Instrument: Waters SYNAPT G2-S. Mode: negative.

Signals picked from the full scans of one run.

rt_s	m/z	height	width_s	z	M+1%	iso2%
311	404.193	1.7e3	6	-	-	-
311	244.886	4.7e2	24	-	-	-
311	472.179	4.4e2	5	-	-	-
311	765.386	4.1e2	7	-	-	-
311	86.977	3.8e2	13	-	-	-
313	384.935	2.5e3	165	-	-	-
313	215.093	5.0e2	3	-	-	-
313	136.041	4.0e2	8	-	-	-
315	292.926	7.6e2	36	-	-	-
315	201.113	5.0e2	5	-	-	-
315	164.927	4.7e2	19	-	-	-
315	229.111	4.6e2	6	-	-	-
316	269.101	4.5e2	4	-	-	-
317	180.973	2.8e3	224	-	-	-
317	300.102	3.5e2	3	-	-	-
318	184.098	4.0e2	9	-	-	-
318	89.025	3.6e2	14	-	-	-
319	284.079	1.4e3	7	-	-	-
319	162.968	3.8e2	6	-	-	-
320	211.018	2.9e3	6	-	-	-
320	172.098	8.8e2	7	-	-	-
320	208.061	5.8e2	6	-	-	-
320	131.062	5.2e2	7	-	-	-
320	223.096	3.4e2	18	-	-	-
321	656.884	5.9e2	30	-	-	-
321	240.086	5.1e2	5	-	-	-
323	381.215	4.8e2	6	-	-	-
323	602.824	3.6e2	14	-	-	-
323	102.972	3.4e2	75	-	-	-
324	364.179	7.4e2	7	-	-	-
324	157.087	5.8e2	8	-	-	-
324	572.301	4.8e2	6	-	-	-
325	514.892	1.1e3	99	-	-	-
325	225.075	5.1e2	12	-	-	-
325	406.069	3.7e2	9	-	-	-
326	270.096	3.4e3	5	1	14	-
326	338.082	6.5e2	5	-	-	-
326	696.367	5.3e2	8	-	-	-
326	332.066	4.7e2	5	-	-	-
326	158.119	3.8e2	6	-	-	-
326	610.032	3.5e2	5	-	-	-
327	359.124	2.8e3	5	1	25	-
327	381.107	1.7e3	5	-	-	-
327	403.088	1.5e3	4	1	17	-
327	315.134	8.7e2	4	-	-	-
327	218.982	4.7e2	30	-	-	-
328	399.023	4.8e2	7	-	-	-
328	471.074	4.3e2	8	-	-	-
330	173.082	3.3e3	6	1	8	-
330	263.052	2.1e3	6	-	-	-
330	331.038	1.2e3	6	-	-	-
330	111.082	8.1e2	8	-	-	-
330	257.034	6.3e2	7	-	-	-
330	164.072	4.2e2	9	-	-	-
330	397.857	4.0e2	11	-	-	-
330	398.901	3.7e2	23	-	-	-
330	233.041	3.4e2	9	-	-	-
331	206.082	2.1e3	7	-	-	-
331	274.070	7.9e2	8	-	-	-
332	242.943	3.2e3	169	-	-	-
332	444.864	3.7e2	19	-	-	-
334	240.085	1.8e3	7	-	-	-
334	284.078	1.0e3	3	-	-	-
334	74.025	7.1e2	7	-	-	-
334	302.055	5.9e2	6	-	-	-
334	444.044	4.7e2	6	-	-	-
334	241.073	4.1e2	5	-	-	-
334	376.058	4.0e2	7	-	-	-
335	381.227	9.1e2	5	-	-	-
335	382.895	7.2e2	62	-	-	-
335	199.007	4.4e2	13	-	-	-
335	650.867	4.2e2	63	-	-	-
335	323.220	3.5e2	9	-	-	-
336	456.898	5.6e2	16	-	-	-
336	654.841	4.3e2	32	-	-	-
337	378.918	2.1e3	166	-	-	-
337	146.961	1.3e3	166	-	-	-
337	238.931	7.4e2	108	-	-	-
338	212.092	5.9e2	5	-	-	-
338	306.919	5.5e2	29	-	-	-
338	800.351	4.5e2	4	-	-	-
339	333.006	6.0e2	8	-	-	-
339	254.926	3.5e2	20	-	-	-
340	289.883	4.0e2	8	-	-	-
342	304.079	1.5e3	7	-	-	-
342	320.117	1.4e3	5	-	-	-
342	395.207	4.7e2	4	-	-	-
344	304.913	1.1e3	122	-	-	-
344	201.113	7.5e2	5	-	-	-
344	269.046	5.8e2	7	-	-	-
344	528.262	5.5e2	8	-	-	-
344	407.145	4.1e2	5	-	-	-
344	303.845	3.9e2	10	-	-	-
346	295.081	6.0e2	3	-	-	-
346	381.229	3.7e2	4	-	-	-
347	204.067	8.4e2	5	-	-	-
347	524.886	5.4e2	46	-	-	-
347	654.845	4.1e2	21	-	-	-
348	130.967	2.7e3	168	-	-	-
348	269.059	6.6e2	5	-	-	-
348	164.927	5.8e2	28	-	-	-
348	172.958	5.6e2	57	-	-	-
348	426.921	5.0e2	6	-	-	-
348	351.251	3.8e2	13	-	-	-
348	254.918	3.6e2	15	-	-	-
349	404.183	3.5e2	4	-	-	-
350	470.172	1.6e3	6	1	12	-
350	357.088	7.5e2	4	-	-	-
350	379.070	4.0e2	4	-	-	-
350	327.232	3.6e2	10	-	-	-
351	256.119	1.8e3	9	-	-	-
351	272.882	4.2e2	52	-	-	-
352	319.064	8.9e2	4	-	-	-
352	149.061	3.7e2	7	-	-	-
353	265.111	5.5e2	8	-	-	-
353	586.253	5.4e2	6	-	-	-
353	357.002	5.3e2	5	-	-	-
353	290.949	4.2e2	12	-	-	-
354	324.107	1.3e3	9	-	-	-
354	640.811	7.9e2	9	2	55	-
354	179.029	6.2e2	15	-	-	-
354	240.911	5.3e2	66	-	-	-
354	137.025	4.7e2	32	-	-	-
354	326.904	4.0e2	21	-	-	-
355	379.212	3.5e3	4	1	21	-
355	226.108	2.4e3	9	1	19	-
355	388.995	1.6e3	9	-	-	-
355	447.199	1.5e3	4	1	18	-
355	260.932	6.8e2	14	-	-	-
355	328.077	4.4e2	8	-	-	-
355	260.091	4.0e2	4	-	-	-
355	721.396	3.4e2	3	-	-	-
356	390.993	9.9e2	7	-	-	-
356	275.103	7.3e2	4	-	-	-
356	178.020	7.2e2	4	-	-	-
356	281.248	6.8e2	24	-	-	-
356	299.160	4.3e2	5	-	-	-
356	359.020	3.8e2	7	-	-	-
358	179.074	5.6e2	4	-	-	-
359	387.202	1.7e3	4	1	19	-
359	165.979	9.2e2	4	-	-	-
359	755.390	8.7e2	4	-	-	-
359	531.280	6.0e2	5	-	-	-
359	164.037	4.9e2	9	-	-	-
359	262.930	4.7e2	16	-	-	-
360	455.188	6.2e2	4	-	-	-
360	389.997	4.0e2	9	-	-	-
361	267.086	4.0e2	8	-	-	-
362	500.267	2.3e3	5	-	-	-
362	335.982	3.8e2	5	-	-	-
363	229.108	7.5e2	6	-	-	-
363	232.924	6.7e2	85	-	-	-
364	199.098	1.1e3	7	-	-	-
364	243.089	7.7e2	6	-	-	-
364	513.271	4.0e2	7	-	-	-
365	144.046	1.6e3	6	-	-	-
365	417.118	1.2e3	8	1	39	-
365	149.061	5.7e2	7	-	-	-
365	439.100	4.8e2	9	-	-	-
365	654.841	3.9e2	38	-	-	-
366	290.103	1.2e3	6	-	-	-
366	241.087	1.0e3	7	-	-	-
366	257.082	5.7e2	7	-	-	-
367	514.283	2.7e3	9	-	-	-
367	389.032	1.0e3	9	1	21	-
367	154.947	7.1e2	60	-	-	-
367	89.025	3.7e2	18	-	-	-
367	802.553	3.5e2	12	-	-	-
368	676.334	8.3e2	5	-	-	-
368	819.385	8.3e2	5	-	-	-
368	734.321	8.1e2	4	-	-	-
368	411.013	7.5e2	6	-	-	-
368	315.097	6.1e2	8	-	-	-
370	351.054	1.2e3	11	-	-	-
370	349.001	8.6e2	6	-	-	-
370	351.218	6.6e2	5	-	-	-
370	257.100	4.3e2	9	-	-	-
370	1088.017	3.9e2	6	2	146	-
371	250.988	7.7e2	5	-	-	-
372	121.030	2.0e3	5	-	-	-
372	189.017	1.4e3	4	-	-	-
372	482.200	1.2e3	10	1	25	-
372	260.092	1.0e3	5	-	-	-
372	358.090	7.9e2	3	-	-	-
372	324.991	7.4e2	4	-	-	-
372	550.189	4.2e2	8	-	-	-
372	618.173	3.7e2	12	-	-	-
372	367.048	3.4e2	8	-	-	-
373	670.350	3.2e3	5	1	35	-
373	598.265	1.3e3	7	-	-	-
373	292.928	3.7e2	7	-	-	-
374	251.049	2.4e3	10	-	-	-
374	315.134	2.1e3	5	-	-	-
374	343.139	1.7e3	5	-	-	-
374	338.161	1.6e3	7	-	-	-
374	163.061	1.3e3	5	-	-	-
374	354.155	6.9e2	14	-	-	-
374	189.113	6.1e2	8	-	-	-
374	393.064	4.6e2	7	-	-	-
374	265.108	4.3e2	13	-	-	-
